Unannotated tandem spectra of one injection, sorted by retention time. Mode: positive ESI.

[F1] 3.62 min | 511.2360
{511.2319, 24}
{408.2274, 10}
{407.2237, 100}
{363.2336, 11}
{363.2041, 9}
{360.1816, 10}
{241.0815, 17}
{240.2330, 12}
{222.1114, 8}
{177.0990, 12}
{175.1494, 11}
{168.0981, 8}
{147.0946, 9}
{145.1082, 14}
{133.0711, 17}
{105.0719, 12}
{92.0621, 12}
{91.0554, 16}

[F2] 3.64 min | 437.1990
{437.2021, 100}
{378.8357, 6}
{376.1717, 10}
{347.2656, 8}
{310.1231, 6}
{304.1164, 5}
{268.2649, 6}
{263.1215, 7}
{260.0602, 5}
{259.1386, 5}
{237.9329, 5}
{198.1495, 5}
{195.0970, 6}
{190.1207, 7}
{181.0946, 8}
{178.1255, 5}
{172.1128, 5}
{107.0118, 7}

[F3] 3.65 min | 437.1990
{437.2013, 100}
{428.8344, 10}
{396.8243, 6}
{392.2429, 6}
{377.3812, 9}
{343.1558, 8}
{287.1412, 11}
{252.1817, 6}
{223.1288, 6}
{198.1243, 6}
{187.1214, 6}
{162.1228, 14}
{150.0936, 6}
{142.0768, 9}
{135.0989, 6}
{133.0878, 6}
{107.0181, 6}
{72.0846, 6}

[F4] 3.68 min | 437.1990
{437.2037, 100}
{423.1595, 4}
{413.3874, 4}
{401.2780, 4}
{367.2180, 4}
{363.2105, 7}
{307.1568, 6}
{303.1187, 13}
{231.1581, 3}
{225.0177, 4}
{189.1758, 5}
{186.0987, 7}
{183.1519, 3}
{183.0892, 5}
{177.1488, 4}
{167.0784, 5}
{136.0618, 4}
{105.0728, 5}

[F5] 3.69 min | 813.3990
{813.3870, 100}
{738.3437, 1}
{723.2919, 1}
{706.3496, 1}
{694.1004, 1}
{610.2837, 1}
{605.2813, 2}
{603.6415, 1}
{456.7353, 2}
{415.0440, 1}
{355.1709, 1}
{342.2566, 1}
{254.2019, 1}
{253.2040, 3}
{247.1362, 1}
{131.0767, 1}
{117.0720, 1}
{93.0741, 1}

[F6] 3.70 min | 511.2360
{511.2349, 100}
{502.4764, 14}
{467.2062, 5}
{428.0239, 4}
{413.7929, 5}
{411.3016, 5}
{407.2206, 12}
{392.8161, 5}
{382.7767, 4}
{363.2265, 5}
{344.7703, 8}
{323.9986, 4}
{240.2354, 4}
{230.1226, 8}
{201.1008, 5}
{185.0957, 5}
{175.0813, 4}
{115.0598, 5}

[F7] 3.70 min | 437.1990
{437.1986, 100}
{367.3218, 5}
{345.8379, 8}
{335.1460, 7}
{303.1237, 20}
{277.0280, 5}
{274.0219, 5}
{254.1580, 5}
{226.1571, 6}
{190.1219, 5}
{186.0140, 5}
{134.1090, 6}
{134.0702, 8}
{119.0894, 6}
{105.0349, 8}
{103.0558, 8}
{95.0160, 6}
{84.0828, 5}

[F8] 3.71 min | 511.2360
{511.2360, 100}
{470.2980, 6}
{393.7792, 17}
{310.1972, 6}
{273.1471, 13}
{262.1134, 6}
{242.0818, 5}
{237.1015, 9}
{236.0525, 7}
{213.0730, 6}
{210.1482, 6}
{210.1003, 7}
{189.1152, 5}
{161.0863, 5}
{149.1356, 6}
{137.1034, 7}
{130.0787, 16}
{117.0708, 6}

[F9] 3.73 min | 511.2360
{511.2373, 100}
{496.3996, 5}
{474.8115, 9}
{456.8165, 8}
{433.2569, 7}
{327.1888, 5}
{300.1203, 8}
{295.1444, 6}
{263.1701, 6}
{237.1098, 6}
{226.1993, 6}
{222.1316, 7}
{203.0451, 5}
{184.1117, 9}
{137.0662, 13}
{118.0729, 6}
{114.0985, 10}
{108.0858, 5}

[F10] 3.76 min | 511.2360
{511.2338, 100}
{470.2100, 4}
{469.3185, 6}
{456.8059, 7}
{437.2024, 6}
{351.0363, 14}
{298.1623, 3}
{279.1742, 3}
{224.1523, 4}
{211.1253, 4}
{183.0921, 4}
{180.1036, 7}
{176.0317, 4}
{173.1399, 4}
{162.0927, 4}
{137.1152, 3}
{132.0513, 4}
{129.0769, 4}

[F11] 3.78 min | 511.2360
{511.2400, 100}
{474.8254, 7}
{467.2792, 8}
{458.7982, 7}
{409.7897, 9}
{370.1592, 7}
{305.2037, 8}
{262.2017, 10}
{217.1224, 8}
{216.1176, 8}
{203.0898, 7}
{201.1528, 21}
{184.0401, 7}
{178.0806, 11}
{156.9613, 7}
{151.0822, 6}
{121.0796, 7}
{80.0607, 6}

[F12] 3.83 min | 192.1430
{192.1420, 7}
{148.1172, 5}
{135.1068, 6}
{134.1006, 10}
{132.0842, 5}
{123.1020, 15}
{122.0996, 100}
{120.0819, 15}
{108.0828, 7}
{107.0760, 29}
{107.0517, 17}
{106.0692, 22}
{96.0855, 9}
{95.0691, 4}
{94.0679, 14}
{87.0298, 5}
{79.0606, 7}
{77.0402, 14}

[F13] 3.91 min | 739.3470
{739.3530, 100}
{722.4102, 4}
{704.3708, 2}
{682.3458, 2}
{635.3050, 3}
{622.2277, 2}
{590.4443, 2}
{565.1616, 3}
{518.2236, 2}
{482.2567, 2}
{446.2129, 3}
{319.1646, 2}
{315.1536, 2}
{306.1323, 3}
{291.1433, 2}
{272.1164, 2}
{235.1333, 2}
{188.1494, 2}

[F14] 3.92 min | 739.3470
{739.3533, 100}
{737.6485, 3}
{701.3858, 8}
{696.3549, 3}
{610.2783, 3}
{497.2646, 3}
{496.0186, 3}
{450.9730, 3}
{364.1887, 3}
{361.1942, 3}
{330.1888, 3}
{300.1553, 8}
{294.0169, 3}
{251.1158, 2}
{250.0949, 2}
{174.0596, 2}
{173.0986, 3}
{156.1363, 3}

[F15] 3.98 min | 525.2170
{525.2134, 56}
{466.1948, 59}
{465.1924, 100}
{425.8016, 24}
{408.2253, 7}
{407.7962, 10}
{407.2223, 29}
{403.2141, 8}
{313.1980, 9}
{274.1504, 7}
{267.2443, 7}
{261.2576, 6}
{233.1223, 6}
{173.1018, 20}
{154.0821, 7}
{145.0720, 6}
{135.0851, 7}
{117.0572, 25}

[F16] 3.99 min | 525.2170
{525.2141, 22}
{466.1993, 29}
{465.1959, 100}
{408.2064, 5}
{407.2269, 15}
{400.6540, 3}
{362.8394, 3}
{228.1512, 3}
{201.1039, 4}
{196.1410, 3}
{177.0788, 3}
{173.0985, 19}
{145.0623, 4}
{135.0822, 4}
{126.1280, 3}
{119.0724, 5}
{117.0574, 49}
{115.0575, 4}

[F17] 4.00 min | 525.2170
{525.2144, 29}
{467.1996, 3}
{466.3175, 3}
{466.1997, 26}
{465.1947, 100}
{464.6632, 3}
{425.8053, 3}
{407.2195, 6}
{339.1606, 3}
{244.1599, 3}
{240.2343, 3}
{191.1134, 2}
{173.0977, 19}
{145.1054, 2}
{145.0658, 5}
{135.0846, 4}
{117.0720, 3}
{117.0572, 19}

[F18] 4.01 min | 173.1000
{158.0979, 77}
{145.0779, 31}
{144.0854, 77}
{140.9425, 32}
{136.0618, 31}
{133.0770, 31}
{132.0819, 32}
{130.0758, 65}
{128.0822, 31}
{117.0699, 75}
{116.0652, 32}
{115.0529, 62}
{103.0656, 32}
{92.0641, 31}
{91.0578, 100}
{78.9881, 42}
{77.0436, 59}

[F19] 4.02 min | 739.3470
{739.3519, 100}
{683.2833, 1}
{656.8934, 1}
{649.3538, 1}
{649.2902, 2}
{643.3651, 1}
{631.2938, 1}
{484.2314, 1}
{458.1949, 2}
{431.2379, 1}
{372.0447, 2}
{236.1306, 1}
{209.1164, 1}
{185.1494, 1}
{173.1033, 2}
{161.1010, 1}
{113.0685, 1}
{109.1068, 1}

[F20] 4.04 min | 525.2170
{525.2155, 39}
{467.2018, 9}
{466.1991, 23}
{465.1924, 100}
{233.1145, 3}
{191.1076, 2}
{174.1023, 3}
{173.0995, 25}
{145.1011, 2}
{135.0795, 3}
{117.0571, 16}

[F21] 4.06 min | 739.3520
{739.3546, 100}
{728.1906, 2}
{682.4312, 1}
{653.3553, 1}
{635.2895, 4}
{549.2823, 1}
{549.2587, 4}
{538.6650, 1}
{531.5928, 1}
{483.7115, 2}
{476.7320, 2}
{462.2672, 1}
{423.9252, 1}
{390.2836, 1}
{342.2046, 1}
{245.1272, 1}
{135.0889, 2}
{107.0535, 2}

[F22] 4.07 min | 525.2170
{525.2181, 34}
{467.2053, 4}
{466.1970, 45}
{465.1947, 100}
{408.2175, 2}
{407.2223, 4}
{279.1352, 2}
{252.1682, 4}
{233.1273, 2}
{202.0950, 2}
{174.1025, 4}
{173.0990, 28}
{161.0999, 2}
{145.0630, 3}
{135.0803, 8}
{117.0572, 13}

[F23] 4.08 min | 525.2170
{525.2166, 100}
{467.1887, 5}
{466.2028, 40}
{465.1915, 91}
{393.2301, 5}
{305.1598, 5}
{213.1335, 5}
{192.1108, 6}
{188.1483, 4}
{174.1055, 7}
{173.0993, 65}
{170.0745, 5}
{159.0668, 4}
{145.0648, 8}
{135.0840, 15}
{132.0595, 8}
{119.0876, 5}
{117.0565, 75}

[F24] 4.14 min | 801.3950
{305.1603, 18}
{233.1199, 16}
{209.1177, 15}
{191.1092, 20}
{174.1034, 14}
{173.1006, 100}
{161.1009, 12}
{155.0944, 5}
{149.0730, 6}
{145.0699, 11}
{136.0865, 5}
{135.0851, 86}
{133.0682, 9}
{118.0619, 7}
{117.0581, 97}
{113.0994, 5}
{107.0514, 15}
{105.0763, 5}

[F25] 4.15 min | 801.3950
{531.2787, 4}
{353.7212, 5}
{305.1557, 4}
{251.1347, 5}
{234.1274, 4}
{233.1213, 28}
{209.1213, 6}
{191.1096, 36}
{174.1047, 10}
{173.0999, 100}
{161.1041, 21}
{147.0829, 10}
{145.0698, 11}
{135.0849, 82}
{133.0667, 5}
{131.0558, 5}
{117.0584, 77}
{107.0527, 10}

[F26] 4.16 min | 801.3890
{531.2775, 7}
{305.1575, 13}
{237.1272, 5}
{233.1212, 29}
{209.1234, 11}
{191.1120, 28}
{174.1034, 11}
{173.0998, 100}
{161.0979, 19}
{147.0820, 10}
{145.1039, 6}
{145.0683, 9}
{136.0869, 10}
{135.0830, 81}
{117.0579, 87}
{107.0538, 15}
{105.0685, 5}
{91.0602, 6}

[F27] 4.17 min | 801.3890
{306.1621, 6}
{305.1571, 15}
{234.1247, 6}
{233.1231, 34}
{209.1181, 13}
{191.1103, 24}
{174.1035, 19}
{173.1001, 100}
{161.0990, 19}
{147.0873, 11}
{145.0696, 12}
{136.0860, 8}
{135.0839, 75}
{133.0674, 8}
{118.0628, 5}
{117.0579, 90}
{107.0525, 21}
{105.0733, 5}

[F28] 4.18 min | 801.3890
{312.1710, 5}
{306.1633, 4}
{305.1610, 13}
{234.1207, 5}
{233.1238, 35}
{209.1199, 16}
{191.1106, 27}
{174.1025, 10}
{173.0994, 100}
{161.0980, 16}
{147.0852, 7}
{145.0674, 13}
{136.0856, 10}
{135.0835, 91}
{133.0680, 7}
{118.0616, 8}
{117.0587, 63}
{107.0513, 14}

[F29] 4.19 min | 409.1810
{409.1868, 3}
{256.0675, 5}
{254.0713, 4}
{238.0591, 17}
{237.0605, 5}
{236.0562, 45}
{214.0188, 6}
{212.0165, 14}
{196.0063, 27}
{195.0120, 15}
{194.0106, 68}
{169.9660, 2}
{153.9603, 26}
{151.9620, 100}
{108.9189, 4}
{105.9695, 3}
{105.0690, 2}
{103.9575, 3}

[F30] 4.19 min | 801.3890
{531.2844, 5}
{305.1625, 10}
{293.1581, 4}
{234.1300, 4}
{233.1215, 24}
{209.1202, 8}
{191.1105, 18}
{174.1066, 9}
{173.0997, 100}
{161.1007, 14}
{147.0826, 7}
{145.0688, 11}
{136.0867, 5}
{135.0838, 71}
{133.0681, 10}
{118.0619, 5}
{117.0576, 64}
{107.0523, 13}

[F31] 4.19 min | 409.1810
{256.0688, 5}
{254.0697, 10}
{238.1882, 5}
{238.0555, 30}
{237.0692, 4}
{236.0580, 64}
{223.1256, 4}
{214.0188, 4}
{212.0208, 13}
{196.0083, 35}
{195.0140, 7}
{194.0094, 92}
{190.0592, 5}
{153.9596, 61}
{152.9665, 3}
{151.9622, 100}
{137.9478, 4}
{128.1442, 4}

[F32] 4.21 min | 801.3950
{306.1605, 5}
{305.1588, 12}
{234.1254, 4}
{233.1212, 32}
{209.1214, 13}
{191.1087, 35}
{174.1038, 11}
{173.1008, 100}
{161.1008, 22}
{147.0830, 5}
{145.0682, 8}
{136.0903, 8}
{135.0838, 85}
{133.0703, 6}
{117.0579, 71}
{115.0598, 4}
{107.0510, 19}
{105.0743, 5}

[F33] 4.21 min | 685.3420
{457.2398, 5}
{325.1865, 4}
{209.1212, 12}
{191.1101, 3}
{173.1001, 24}
{161.0988, 2}
{147.0845, 3}
{145.0686, 3}
{136.0875, 6}
{135.0837, 100}
{107.0518, 16}

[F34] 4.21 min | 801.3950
{531.2802, 6}
{305.1519, 11}
{234.1194, 5}
{233.1198, 26}
{209.1206, 12}
{191.1095, 20}
{174.1047, 8}
{173.1001, 100}
{161.1008, 13}
{147.0841, 7}
{145.1052, 5}
{145.0656, 11}
{136.0841, 6}
{135.0840, 84}
{133.0692, 7}
{118.0608, 4}
{117.0581, 72}
{107.0515, 18}

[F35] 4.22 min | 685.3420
{457.2429, 4}
{325.1852, 3}
{233.1258, 2}
{209.1210, 10}
{191.1099, 4}
{174.1025, 2}
{173.0998, 20}
{161.0989, 2}
{147.0831, 2}
{145.0695, 2}
{136.0867, 6}
{135.0835, 100}
{107.0525, 18}
{95.0517, 2}

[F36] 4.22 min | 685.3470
{457.2435, 4}
{325.1846, 3}
{233.1212, 2}
{209.1218, 11}
{191.1104, 3}
{173.0998, 22}
{147.0834, 3}
{145.0698, 3}
{136.0865, 6}
{135.0836, 100}
{133.0676, 2}
{107.0519, 19}

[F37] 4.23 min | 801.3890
{531.2722, 6}
{305.1584, 17}
{251.1340, 4}
{234.1235, 5}
{233.1190, 31}
{209.1214, 8}
{191.1102, 25}
{174.0998, 9}
{173.1000, 100}
{161.0995, 12}
{158.0763, 5}
{155.0907, 6}
{145.0681, 8}
{136.0869, 8}
{135.0839, 82}
{133.0668, 4}
{117.0573, 60}
{107.0525, 12}

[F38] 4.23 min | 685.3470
{457.2450, 6}
{325.1832, 2}
{233.1220, 2}
{209.1204, 9}
{191.1117, 4}
{173.1001, 20}
{161.0996, 2}
{147.0835, 3}
{136.0871, 8}
{135.0837, 100}
{107.0520, 17}

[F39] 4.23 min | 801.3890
{496.2630, 5}
{305.1566, 14}
{233.1163, 32}
{209.1258, 11}
{191.1099, 33}
{175.1101, 5}
{174.1039, 9}
{173.0991, 100}
{161.1001, 15}
{159.0788, 5}
{147.0832, 5}
{145.1042, 6}
{145.0652, 7}
{136.0860, 10}
{135.0833, 96}
{133.0663, 7}
{117.0572, 53}
{107.0522, 11}

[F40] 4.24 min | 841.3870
{841.3863, 100}
{725.3461, 1}
{709.3022, 1}
{591.2626, 1}

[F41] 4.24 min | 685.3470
{457.2431, 6}
{325.1860, 3}
{233.1178, 2}
{209.1213, 13}
{191.1085, 4}
{173.1003, 20}
{147.0846, 3}
{145.0689, 2}
{136.0874, 7}
{135.0838, 100}
{133.0678, 3}
{107.0527, 17}

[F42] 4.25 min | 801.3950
{531.2756, 5}
{305.1588, 13}
{234.1235, 4}
{233.1226, 30}
{210.1265, 7}
{209.1239, 11}
{191.1096, 30}
{174.1051, 8}
{173.0996, 100}
{161.0994, 19}
{147.0841, 13}
{145.1029, 4}
{145.0662, 15}
{136.0871, 6}
{135.0843, 91}
{117.0577, 77}
{108.0555, 5}
{107.0503, 8}

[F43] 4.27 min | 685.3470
{457.2382, 2}
{325.1873, 2}
{233.1246, 3}
{209.1212, 11}
{191.1055, 4}
{174.0971, 2}
{173.1003, 16}
{145.1033, 2}
{136.0867, 6}
{135.0834, 100}
{133.0670, 3}
{107.0510, 19}

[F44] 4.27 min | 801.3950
{531.2720, 3}
{305.1589, 12}
{233.1219, 23}
{209.1224, 6}
{191.1113, 13}
{174.1019, 8}
{173.1004, 100}
{162.1035, 2}
{161.1001, 9}
{147.0835, 4}
{145.1031, 3}
{145.0685, 6}
{136.0861, 6}
{135.0835, 57}
{133.0672, 5}
{118.0610, 3}
{117.0577, 74}
{107.0508, 14}

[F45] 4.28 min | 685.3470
{457.2352, 4}
{325.1801, 4}
{233.1244, 4}
{209.1202, 11}
{191.1112, 3}
{173.1002, 29}
{161.0948, 3}
{147.0851, 3}
{145.0643, 3}
{136.0859, 6}
{135.0841, 100}
{133.0667, 3}
{107.0513, 14}

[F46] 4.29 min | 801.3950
{531.2803, 8}
{305.1589, 9}
{265.1473, 4}
{234.1288, 4}
{233.1210, 21}
{209.1211, 6}
{191.1103, 18}
{174.1016, 8}
{173.1003, 100}
{161.1002, 10}
{155.0911, 4}
{147.0839, 6}
{145.0674, 8}
{135.0837, 54}
{133.0688, 7}
{118.0618, 4}
{117.0581, 76}
{107.0515, 15}

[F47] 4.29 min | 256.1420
{209.1382, 8}
{154.0683, 6}
{153.0820, 39}
{152.0742, 70}
{141.0597, 17}
{139.0475, 11}
{138.0558, 12}
{135.0694, 11}
{133.0996, 9}
{130.0676, 15}
{126.0404, 22}
{108.0831, 100}
{107.0733, 15}
{106.0715, 15}
{95.0791, 8}
{94.0689, 16}
{93.0620, 16}
{79.0578, 13}

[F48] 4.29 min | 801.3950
{531.2819, 4}
{305.1562, 9}
{234.1271, 3}
{233.1218, 21}
{209.1209, 6}
{191.1102, 22}
{174.1027, 9}
{173.0998, 100}
{161.0998, 9}
{147.0847, 7}
{145.1056, 5}
{145.0683, 9}
{136.0867, 6}
{135.0838, 63}
{133.0688, 5}
{118.0622, 3}
{117.0579, 85}
{107.0516, 11}

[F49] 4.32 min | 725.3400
{725.3402, 100}
{669.4395, 3}
{655.7581, 2}
{654.7102, 4}
{590.4373, 2}
{571.3107, 2}
{555.4451, 3}
{388.0566, 2}
{381.0761, 2}
{367.8234, 11}
{345.1979, 3}
{322.2832, 3}
{316.1314, 2}
{267.0947, 2}
{237.1694, 3}
{231.1343, 2}
{173.1006, 5}
{134.0754, 2}

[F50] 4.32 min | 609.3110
{516.7626, 5}
{473.2101, 6}
{252.8831, 9}
{191.1098, 6}
{173.0992, 25}
{153.0710, 5}
{147.0464, 5}
{146.0730, 14}
{144.0955, 7}
{137.1119, 5}
{136.0882, 22}
{135.0833, 100}
{133.0720, 10}
{117.0813, 6}
{117.0579, 65}
{115.0527, 11}
{109.0598, 5}
{107.0543, 27}

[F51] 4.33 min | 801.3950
{531.2818, 4}
{305.1590, 10}
{233.1205, 24}
{209.1189, 7}
{192.1131, 3}
{191.1090, 20}
{174.1043, 7}
{173.1000, 100}
{161.0989, 10}
{147.0835, 7}
{145.1044, 6}
{145.0683, 6}
{136.0870, 5}
{135.0840, 71}
{133.0670, 6}
{117.0582, 88}
{107.0535, 15}
{105.0726, 4}

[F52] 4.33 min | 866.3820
{866.3839, 100}
{809.3638, 1}
{616.2567, 1}
{537.2505, 1}
{409.1631, 1}
{263.1356, 1}
{262.0464, 1}
{184.9701, 1}

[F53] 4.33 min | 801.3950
{531.2809, 4}
{305.1590, 14}
{251.1328, 3}
{234.1249, 3}
{233.1204, 23}
{209.1212, 6}
{191.1102, 19}
{174.1019, 8}
{173.1001, 100}
{161.1000, 9}
{147.0859, 5}
{145.1041, 5}
{145.0679, 8}
{136.0870, 4}
{135.0835, 62}
{133.0663, 4}
{117.0584, 87}
{107.0514, 8}

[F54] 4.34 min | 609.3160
{386.1439, 7}
{209.1144, 11}
{191.1105, 24}
{178.0988, 10}
{173.1020, 39}
{165.0741, 7}
{161.1014, 5}
{158.0744, 11}
{145.0711, 17}
{136.0863, 10}
{135.0841, 100}
{134.0784, 7}
{118.1426, 5}
{118.0628, 10}
{117.0769, 9}
{117.0562, 69}
{107.0535, 29}
{105.0753, 5}

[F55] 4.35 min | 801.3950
{531.2797, 3}
{305.1583, 8}
{233.1216, 22}
{209.1223, 4}
{191.1111, 15}
{174.1038, 7}
{173.1004, 100}
{162.1042, 3}
{161.1010, 8}
{147.0841, 4}
{145.1063, 6}
{145.0684, 10}
{136.0874, 5}
{135.0846, 59}
{118.0606, 2}
{117.0576, 81}
{107.0536, 8}
{105.0745, 3}

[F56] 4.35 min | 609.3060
{436.2536, 7}
{290.1299, 6}
{281.1290, 8}
{218.0287, 7}
{174.1055, 26}
{173.0978, 38}
{169.0702, 6}
{161.0952, 18}
{145.1082, 13}
{136.0929, 8}
{135.0834, 100}
{124.9626, 7}
{118.0571, 22}
{117.0573, 92}
{107.0556, 28}
{105.0718, 7}
{99.0451, 7}
{95.0507, 8}

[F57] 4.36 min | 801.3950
{531.2773, 5}
{305.1604, 12}
{233.1203, 29}
{209.1228, 9}
{191.1117, 21}
{174.1024, 11}
{173.1003, 93}
{161.1002, 9}
{147.0843, 6}
{145.1053, 6}
{145.0684, 10}
{136.0877, 5}
{135.0833, 65}
{133.0679, 5}
{118.0623, 5}
{117.0575, 100}
{107.0516, 9}
{105.0708, 4}

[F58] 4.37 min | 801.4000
{531.2767, 7}
{399.2191, 6}
{305.1589, 10}
{233.1241, 29}
{211.1355, 5}
{209.1242, 4}
{191.1112, 18}
{189.0952, 6}
{184.0739, 6}
{174.1017, 11}
{173.0991, 86}
{161.0988, 12}
{145.0699, 8}
{135.0846, 60}
{133.0678, 6}
{118.0604, 6}
{117.0588, 100}
{107.0531, 18}

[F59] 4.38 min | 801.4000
{306.1662, 6}
{305.1609, 6}
{234.1753, 7}
{234.1218, 7}
{233.1210, 19}
{191.1118, 14}
{174.1017, 7}
{173.0984, 100}
{161.0975, 11}
{147.0832, 8}
{146.0724, 8}
{145.0655, 6}
{136.0893, 13}
{135.0848, 62}
{133.0674, 8}
{119.0569, 9}
{117.0569, 84}
{107.0522, 14}

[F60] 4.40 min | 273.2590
{255.2462, 11}
{230.2508, 100}
{216.9549, 6}
{213.2518, 7}
{212.2440, 58}
{198.9391, 8}
{165.9285, 9}
{156.0821, 7}
{149.0509, 19}
{138.9717, 21}
{134.9030, 8}
{132.9062, 10}
{130.9066, 29}
{128.0659, 6}
{119.0729, 12}
{108.0868, 7}
{107.0658, 7}
{93.0778, 7}

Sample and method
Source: Bacillus velezensis
Acquired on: Xevo G2 Q-Tof
Preparation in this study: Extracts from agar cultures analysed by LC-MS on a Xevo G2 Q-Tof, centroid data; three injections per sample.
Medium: LB
Treatment: monoculture (no co-culture partner)
Data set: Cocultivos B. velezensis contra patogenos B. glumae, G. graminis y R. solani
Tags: coculture
MassIVE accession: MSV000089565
